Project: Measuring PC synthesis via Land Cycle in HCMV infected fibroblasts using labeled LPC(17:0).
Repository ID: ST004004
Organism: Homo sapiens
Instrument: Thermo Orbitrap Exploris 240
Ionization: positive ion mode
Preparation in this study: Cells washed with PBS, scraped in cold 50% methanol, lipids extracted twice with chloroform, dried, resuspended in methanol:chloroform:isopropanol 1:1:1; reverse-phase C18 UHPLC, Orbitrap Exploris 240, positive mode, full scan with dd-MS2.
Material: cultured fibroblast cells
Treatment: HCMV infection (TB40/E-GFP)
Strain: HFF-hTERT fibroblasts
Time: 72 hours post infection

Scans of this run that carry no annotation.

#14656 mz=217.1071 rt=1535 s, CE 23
66.973 [16]
67.005 [15]
101.999 [15]
130.981 [16]
151.043 [14]
155.070 [39]
156.027 [18]
217.108 [100]

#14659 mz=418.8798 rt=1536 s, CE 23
51.455 [89]
53.752 [100]
91.349 [95]
103.321 [94]
103.349 [86]
104.548 [94]
118.465 [78]
121.036 [81]
290.746 [85]
320.508 [94]

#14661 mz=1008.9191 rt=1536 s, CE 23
203.071 [93]
210.817 [100]
249.983 [88]
728.712 [100]
811.789 [94]

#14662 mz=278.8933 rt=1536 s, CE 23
106.001 [98]
202.035 [100]

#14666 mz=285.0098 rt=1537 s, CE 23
196.820 [100]
237.930 [96]
241.276 [93]
279.264 [90]

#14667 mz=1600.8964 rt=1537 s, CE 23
162.759 [82]
172.200 [80]
202.089 [100]
281.929 [78]
382.838 [73]
558.487 [85]
1013.304 [75]
1016.998 [81]
1224.266 [78]
1470.663 [72]

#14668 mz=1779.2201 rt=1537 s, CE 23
274.531 [86]
313.865 [90]
367.259 [87]
422.761 [86]
870.086 [100]
1002.445 [91]
1183.497 [96]
1520.263 [96]

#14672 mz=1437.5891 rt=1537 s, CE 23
170.174 [61]
202.089 [100]
213.028 [54]
228.934 [52]
324.757 [54]
336.373 [52]
341.084 [51]
560.643 [53]

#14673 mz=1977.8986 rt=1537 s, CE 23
183.388 [100]
205.270 [80]
273.957 [87]
278.727 [75]
467.646 [91]
495.148 [69]
511.082 [87]
650.464 [77]
715.074 [75]
1283.202 [95]

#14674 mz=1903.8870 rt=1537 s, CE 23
170.886 [76]
174.609 [91]
297.132 [77]
602.762 [81]
724.055 [100]
1869.125 [93]

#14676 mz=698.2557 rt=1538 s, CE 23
142.930 [44]
201.175 [38]
221.084 [58]
239.095 [80]
282.204 [41]
295.103 [100]
304.075 [49]
306.100 [38]
369.122 [65]
631.685 [40]

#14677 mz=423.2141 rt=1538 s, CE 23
51.854 [9]
58.133 [8]
65.561 [10]
70.791 [8]
78.289 [9]
87.723 [8]
181.572 [9]
220.023 [9]
296.170 [9]
423.214 [100]
